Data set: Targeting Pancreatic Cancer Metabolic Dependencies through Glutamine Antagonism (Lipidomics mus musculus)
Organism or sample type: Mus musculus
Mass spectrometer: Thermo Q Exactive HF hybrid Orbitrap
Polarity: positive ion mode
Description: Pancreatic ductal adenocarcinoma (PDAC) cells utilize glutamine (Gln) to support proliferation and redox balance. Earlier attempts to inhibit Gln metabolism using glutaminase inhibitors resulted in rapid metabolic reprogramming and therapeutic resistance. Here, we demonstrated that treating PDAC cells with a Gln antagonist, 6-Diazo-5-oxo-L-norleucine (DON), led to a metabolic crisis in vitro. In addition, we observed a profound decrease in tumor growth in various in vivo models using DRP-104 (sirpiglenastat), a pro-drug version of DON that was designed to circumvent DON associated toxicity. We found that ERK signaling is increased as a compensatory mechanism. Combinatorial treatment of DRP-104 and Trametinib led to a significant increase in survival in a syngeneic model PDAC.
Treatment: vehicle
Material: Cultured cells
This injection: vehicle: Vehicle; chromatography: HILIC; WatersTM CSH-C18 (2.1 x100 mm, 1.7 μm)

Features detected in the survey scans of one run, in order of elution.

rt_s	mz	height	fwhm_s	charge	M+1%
541	716.5223	6.7e4	9	1	38
541	769.4993	5.0e4	14	1	50
541	738.5434	4.0e4	8	1	43
541	791.4811	3.0e4	13	1	40
541	747.5174	2.2e4	16	-	-
542	905.5127	3.2e4	16	1	59
542	861.5492	2.9e4	14	1	50
542	602.5226	2.2e4	14	1	23
544	878.5756	8.8e4	14	1	51
544	883.5308	6.3e4	14	-	-
544	802.4910	2.3e4	11	1	66
544	703.5231	1.7e4	8	-	-
545	811.4820	1.9e5	9	1	41
545	808.5067	7.4e4	8	1	38
545	742.4784	6.4e4	8	1	39
545	846.4532	6.0e4	11	1	46
545	784.4629	6.0e4	11	1	48
545	762.5770	4.4e4	8	1	48
545	727.0064	3.7e4	7	-	-
545	824.4711	3.3e4	11	1	45
545	869.4403	2.8e4	9	1	69
545	896.4593	2.0e4	11	-	-
545	827.4557	1.5e4	9	-	-
545	704.1870	1.4e4	9	-	-
545	931.4322	1.4e4	12	-	-
546	626.2161	1.4e4	24	1	49
546	404.3523	1.4e4	7	-	-
549	728.5249	4.4e4	7	1	44
549	912.5970	1.6e4	10	1	46
550	688.5284	4.9e4	12	1	47
550	895.5695	1.9e4	9	1	53
550	895.5317	1.7e4	8	1	38
551	902.5761	1.1e5	7	1	61
551	907.5316	5.1e4	9	1	69
551	625.5197	5.0e4	8	1	43
551	929.5132	3.1e4	8	1	59
551	890.5757	2.7e4	8	1	49
551	786.5284	2.1e4	18	-	-
553	885.5498	2.8e4	8	1	47
554	776.5207	5.3e4	8	1	44
554	852.5598	3.0e4	16	1	45
555	764.5608	2.8e4	9	1	55
555	570.5476	1.4e4	8	-	-
557	794.5340	2.9e4	8	1	58
557	847.6047	1.6e4	8	1	53
558	701.5600	2.3e5	9	1	44
558	723.5419	5.7e4	9	1	45
559	738.5645	7.5e4	8	1	42
559	760.5470	1.4e4	6	-	-
560	878.5757	1.0e5	9	1	60
560	883.5312	6.0e4	8	1	52
560	601.5194	5.8e4	9	1	46
560	905.5132	3.3e4	9	1	51
560	861.5493	3.2e4	9	1	39
560	766.5600	2.8e4	8	1	46
560	714.5440	2.3e4	9	1	48
560	771.5151	1.9e4	9	1	57
562	535.8837	2.9e4	12	-	-
562	840.5589	2.4e4	9	-	-
562	749.5331	1.6e4	12	-	-
563	554.9059	2.1e4	8	-	-
563	845.5149	1.7e4	9	-	-
565	837.4977	1.8e5	9	1	53
565	810.4787	7.5e4	9	-	-
565	768.4939	6.3e4	8	1	57
565	834.5234	5.4e4	8	1	54
565	872.4690	5.4e4	9	1	68
565	788.5917	5.0e4	8	1	50
565	850.4872	4.4e4	8	1	38
565	753.0217	4.3e4	5	-	-
565	638.4759	3.2e4	12	1	43
565	676.5276	2.9e4	9	1	33
565	895.4567	2.9e4	11	-	-
565	828.5061	2.3e4	9	1	69
565	922.4756	2.1e4	11	1	58
565	728.5248	2.0e4	11	1	60
565	853.4706	1.8e4	11	-	-
565	894.4519	1.8e4	5	-	-
565	563.5037	1.8e4	11	-	-
565	729.5399	1.8e4	8	-	-
565	523.4723	1.4e4	12	-	-
567	810.5283	1.8e4	9	-	-
567	739.5123	1.7e4	12	2	63
568	762.5068	9.3e4	8	1	50
568	514.5347	3.8e4	9	1	47
568	383.3306	2.8e4	8	-	-
568	784.4887	2.0e4	9	1	46
570	612.5715	4.5e4	10	1	47
570	686.1827	1.6e4	14	1	59
571	677.5596	1.6e5	9	1	42
571	699.5415	3.9e4	9	1	36
571	755.5575	3.7e4	8	-	-
571	530.4545	2.2e4	6	-	-
571	852.5599	1.4e4	6	-	-
572	830.5695	1.9e4	17	-	-
572	760.5127	1.8e4	14	1	53
574	802.5360	9.7e4	9	1	46
574	887.5142	1.7e4	8	1	51
575	692.5229	8.9e4	10	1	45
575	890.5756	5.0e4	8	1	51
575	895.5315	2.6e4	7	1	52
575	873.5502	1.7e4	5	1	45
575	917.5130	1.5e4	7	1	72
576	531.4081	2.1e5	60	1	34
576	904.5914	9.3e4	10	1	52
576	627.5350	4.0e4	10	1	49
576	786.5285	2.9e4	13	1	42
576	613.5192	2.9e4	8	1	42
576	931.5286	2.2e4	12	1	67
576	618.5130	1.6e4	55	-	-
577	589.4612	1.3e5	61	1	38
577	553.3900	9.2e4	63	1	36
577	909.5466	5.3e4	9	1	59
577	866.5755	3.6e4	9	1	45
577	887.5648	2.8e4	9	1	45
577	538.8817	2.0e4	24	-	-
577	871.5314	1.9e4	10	1	67
577	589.5191	1.9e4	10	1	40
577	561.5245	1.7e4	12	1	42
577	537.9155	1.7e4	12	-	-
579	845.5544	9.0e4	8	1	47
579	867.5364	5.0e4	8	1	52
579	585.5244	4.6e4	8	1	47
579	523.4947	4.3e4	7	1	30
579	862.5806	3.7e4	7	1	45
579	821.5540	3.2e4	10	1	52
579	889.5182	3.0e4	8	1	52
579	748.5126	2.9e4	9	1	48
579	716.5234	1.8e4	10	1	53
579	843.5360	1.7e4	10	1	48
579	808.6060	1.5e4	8	1	47
580	465.4415	1.2e5	8	1	31
580	757.5382	1.5e4	14	1	46
581	792.5753	1.5e5	10	1	50
581	806.5699	1.5e5	9	1	52
581	797.5307	1.1e5	10	1	47
581	775.5488	6.5e4	9	1	46
581	819.5128	6.4e4	9	1	43
581	626.2160	2.5e4	16	1	52
581	904.4908	1.4e4	9	1	72
583	708.5544	4.6e4	8	1	54
583	669.4471	3.6e4	12	1	40
583	662.4760	3.1e4	8	1	47
583	856.5854	1.9e4	9	-	-
583	691.4290	1.9e4	12	1	39
583	828.5523	1.5e4	8	1	76
584	664.4920	9.1e4	13	1	43
584	764.5803	4.7e4	9	1	51
584	549.4880	3.5e4	13	1	47
585	812.5445	2.0e4	13	1	56
587	714.5441	2.4e4	14	1	65
588	720.5183	3.1e4	9	1	43
588	909.5190	1.6e4	10	1	51
589	893.5520	2.0e5	12	1	44
589	611.5403	1.4e5	10	1	45
589	888.5967	1.4e5	10	1	56
589	915.5340	9.7e4	12	1	53
589	688.5284	4.8e4	13	1	35
589	1000.5118	2.6e4	10	1	52
589	1013.5015	1.4e4	9	1	58
591	774.5285	1.5e4	17	1	44
592	703.5756	1.2e5	14	1	44
592	712.4920	2.4e4	9	1	51
593	725.5577	3.4e4	14	1	40
593	564.4296	1.4e4	50	-	-
595	711.5418	1.1e5	8	1	39
595	742.5391	3.0e4	12	1	45
595	796.5201	1.8e4	8	-	-
596	850.2518	4.5e4	8	1	70
596	878.5762	3.5e4	9	-	-
596	662.5126	2.8e4	9	1	40
596	891.2782	2.4e4	8	1	75
596	883.5311	2.3e4	8	-	-
596	919.5678	2.0e4	12	1	46
597	718.5389	1.2e5	16	1	43
597	897.5859	2.4e4	12	1	54
597	914.6128	1.8e4	12	1	66
598	814.5960	3.2e4	8	1	47
598	734.5699	2.4e4	8	1	46
598	537.9156	2.1e4	10	-	-
600	690.5083	7.8e4	14	1	40
600	717.4451	1.5e4	16	1	57
601	695.4630	3.4e4	13	1	31
601	575.5037	2.2e4	16	1	40
602	764.5597	8.1e4	9	1	49
604	688.4921	1.9e5	9	1	43
604	710.4738	4.5e4	9	1	37
604	866.5761	1.4e4	14	-	-
605	778.5365	6.4e4	16	1	48
605	714.5054	4.7e4	9	1	41
605	714.5440	4.3e4	10	1	42
605	726.5054	4.2e4	10	1	56
605	782.5652	2.7e4	13	1	45
605	732.4559	2.5e4	9	1	43
605	863.5143	1.5e4	16	1	45
609	780.5548	2.1e5	9	1	56
609	802.5367	2.9e4	8	1	48
609	840.6123	1.5e4	9	1	44
610	601.5198	9.0e4	13	1	43
610	861.5498	5.2e4	13	1	53
610	905.5138	5.0e4	13	1	53
611	878.5763	1.4e5	13	1	57
611	883.5317	9.5e4	13	1	49
611	786.5287	3.4e4	8	1	47
611	832.5859	1.6e4	12	1	47
611	990.4913	1.4e4	13	1	49
613	928.5920	1.3e5	9	1	51
613	760.4896	7.1e4	9	1	47
613	933.5475	6.7e4	8	1	57
613	651.5356	4.5e4	9	1	53
613	782.4716	3.8e4	8	1	41
613	768.5547	3.2e4	10	1	47
613	955.5293	3.2e4	9	1	55
613	911.5655	3.1e4	8	1	53
613	1040.5071	1.4e4	7	-	-
615	703.5757	6.4e4	9	1	39
615	725.5577	1.6e4	9	1	49
618	790.5754	7.4e4	8	1	45
618	686.5103	6.3e4	9	1	56
618	676.5282	2.7e4	8	1	39
619	468.4414	1.5e4	8	-	-
621	734.5700	6.4e4	8	1	39
621	764.5233	2.5e4	8	1	36
621	720.4976	1.6e4	8	-	-
621	715.5755	1.5e4	10	1	50
622	752.5595	1.8e4	7	-	-
622	738.5437	1.3e4	9	1	62
623	394.4043	1.9e4	8	1	24
623	790.5955	1.3e4	9	-	-
624	688.5286	5.0e4	10	1	45
624	740.5597	1.8e4	10	1	47
626	740.5208	1.1e5	10	1	36
626	825.4986	2.2e4	10	1	47
626	1016.5067	1.6e4	12	1	50
627	806.5701	2.0e5	14	1	50
627	904.5918	1.9e5	9	1	55
627	909.5470	1.0e5	10	1	53
627	627.5354	9.0e4	9	1	39
627	931.5293	5.8e4	9	1	55
627	887.5652	4.9e4	9	1	50
627	828.5522	2.4e4	13	1	50
630	858.5264	8.7e4	9	-	-
630	880.5084	5.1e4	8	-	-
630	702.5442	2.1e4	10	1	46
636	768.5547	5.1e4	9	1	43
636	760.5856	3.1e4	12	1	52
640	892.5917	1.7e4	9	1	45
641	837.5493	1.8e5	12	1	50
641	881.5133	1.5e5	10	1	54
641	712.5258	8.4e4	25	1	51
641	966.4909	5.1e4	12	1	35
641	875.4956	1.8e4	12	1	55
641	939.4721	1.6e4	9	1	42
643	714.5447	6.1e4	10	1	59
643	734.5701	3.1e4	16	-	-
643	979.4811	2.3e4	10	1	63
643	1001.4628	1.9e4	13	1	62
643	752.5801	1.6e4	8	1	43
644	782.5699	2.2e5	10	1	53
644	804.5521	2.8e4	10	1	40
645	851.5139	1.8e4	9	1	54
647	766.5361	8.7e4	9	1	51
647	714.5076	3.8e4	16	1	37
649	722.5125	4.1e4	9	1	44
649	887.5523	3.4e4	5	1	24
650	762.5423	2.4e4	5	1	50
652	738.5075	2.4e4	9	1	55
654	538.8817	3.6e4	12	-	-
656	794.5695	6.2e4	9	1	45
656	992.5066	4.2e4	17	1	44
656	1005.4961	2.5e4	17	1	57
656	1051.4776	2.0e4	9	1	58
656	965.4873	1.7e4	19	-	-
656	983.5143	1.4e4	12	-	-
657	931.5282	2.0e5	8	1	51
657	907.5284	1.8e5	16	1	47
657	703.5751	6.6e4	9	1	42
657	568.4935	6.0e4	9	1	31
657	1016.5061	4.4e4	10	1	60
657	369.3514	3.9e4	8	-	-
657	925.5116	3.2e4	8	1	55
657	901.5116	2.8e4	14	1	58
657	1029.4965	2.7e4	9	1	55
657	1772.1028	2.5e4	6	1	99
657	523.3757	2.3e4	8	-	-
657	989.4863	2.1e4	8	1	61
657	1050.4646	1.6e4	19	-	-
657	725.5568	1.5e4	10	-	-
657	816.5903	1.4e4	10	-	-
657	1794.0821	1.4e4	6	1	94
657	1817.0701	1.3e4	5	1	117
658	691.5739	5.9e4	8	1	45
658	626.5467	5.6e4	8	-	-
658	873.5851	2.0e4	12	1	61
658	1027.4780	1.8e4	18	1	68
658	713.5569	1.6e4	9	1	35
660	738.5412	6.3e4	10	1	50
660	636.4962	1.5e4	9	-	-
660	989.5314	1.5e4	16	1	58
661	778.5360	3.2e4	10	1	38
661	913.4515	2.0e4	12	1	43
662	784.5102	2.3e5	10	1	43
662	806.4922	1.1e5	9	1	45
662	828.4739	2.3e4	9	1	52
662	891.4703	2.2e4	10	1	51
662	926.4416	1.7e4	9	-	-
662	551.5036	1.5e4	10	-	-
663	930.6073	7.0e4	9	1	50
663	935.5627	3.5e4	8	1	51
663	653.5508	2.9e4	9	1	45
663	752.5207	2.8e4	9	1	46
663	904.4601	2.2e4	9	1	54
663	957.5445	1.8e4	8	1	55
663	913.5805	1.6e4	8	1	49
663	800.4743	1.4e4	10	-	-
665	730.5388	2.2e5	9	1	45
665	807.5734	2.9e4	8	-	-
667	766.5752	2.0e5	9	1	52
667	706.5388	6.7e4	10	1	49
667	748.5281	2.6e4	9	-	-
667	736.5859	1.6e4	9	1	51
667	854.4898	1.5e4	16	-	-
669	832.5082	5.9e4	16	1	46
670	764.5217	5.8e4	9	1	54
670	786.5040	1.5e4	8	1	49
671	696.4969	2.4e4	9	1	40
674	577.5192	1.5e5	18	1	45
674	771.5150	9.8e4	17	1	48
674	767.5625	6.6e4	18	-	-
674	793.4971	6.1e4	13	1	38
674	749.5326	4.1e4	20	1	50
675	834.5268	1.0e5	9	1	53
675	856.5084	5.5e4	8	1	46
676	792.5909	5.2e4	9	1	53
676	714.5076	2.7e4	13	1	50
678	678.5440	3.2e4	12	1	56
679	782.5699	2.0e5	17	1	51
679	702.5442	2.9e4	11	-	-
680	764.5587	1.1e5	11	1	50
680	828.5513	6.1e4	9	1	54
680	882.5228	2.1e4	5	-	-
682	838.5594	1.6e5	9	1	46
682	880.5912	1.2e5	17	1	55
682	603.5349	1.1e5	18	-	-
682	688.5283	9.2e4	9	1	38
682	860.5414	4.5e4	9	1	51
682	461.3582	4.0e4	360	-	-
682	768.5660	2.6e4	13	-	-
682	892.5381	2.1e4	12	-	-
682	930.4836	2.0e4	12	-	-
682	896.5154	1.7e4	10	-	-
683	766.5592	1.6e5	17	-	-
683	823.5238	1.1e5	12	1	43
683	778.5355	4.7e4	16	1	50
683	804.5183	4.6e4	8	1	27
683	796.5221	4.6e4	9	2	122
683	1147.8057	3.4e4	6	2	137
683	1136.8155	3.4e4	5	2	150
683	702.5766	3.1e4	9	-	-
683	593.9422	2.7e4	9	-	-
683	755.0375	2.5e4	9	2	134
683	839.5137	2.4e4	13	-	-
683	864.5683	2.4e4	17	-	-
683	1474.0811	2.2e4	8	-	-
683	811.0362	2.2e4	9	-	-
683	782.5239	2.0e4	6	2	77
683	574.9111	1.9e4	13	-	-
683	1513.1006	1.6e4	5	-	-
683	747.5389	1.4e4	10	-	-
683	839.4896	1.3e4	7	-	-
684	726.0585	2.3e5	8	1	20
684	597.9367	1.9e5	6	1	20
684	555.8894	1.8e5	8	1	17
684	1076.8403	1.3e5	8	2	151
684	535.8836	1.0e5	8	-	-
684	761.6277	1.0e5	8	1	46
684	578.9054	8.1e4	8	-	-
684	801.5427	7.4e4	9	1	48
684	1406.1415	7.4e4	6	1	88
684	533.8846	7.0e4	7	-	-
684	1119.3290	6.6e4	6	2	129
684	722.5481	6.5e4	8	2	96
684	537.9155	6.4e4	6	-	-
684	595.9307	5.7e4	6	-	-
684	768.0453	5.4e4	9	2	110
684	619.9184	5.3e4	5	-	-
684	1105.8206	4.1e4	5	2	114
684	1428.6254	4.1e4	5	1	55
684	553.8943	4.0e4	12	-	-
684	676.5285	3.3e4	5	-	-
684	619.8823	3.3e4	7	-	-
684	1065.8501	3.3e4	8	2	112
684	906.6062	3.1e4	8	-	-
684	703.9086	2.7e4	8	-	-
684	1191.2999	2.7e4	7	-	-
684	889.5626	2.6e4	10	1	51
684	752.0286	2.1e4	4	-	-
684	785.5648	2.1e4	11	-	-
684	763.5496	2.0e4	8	2	97
684	793.5137	2.0e4	6	2	146
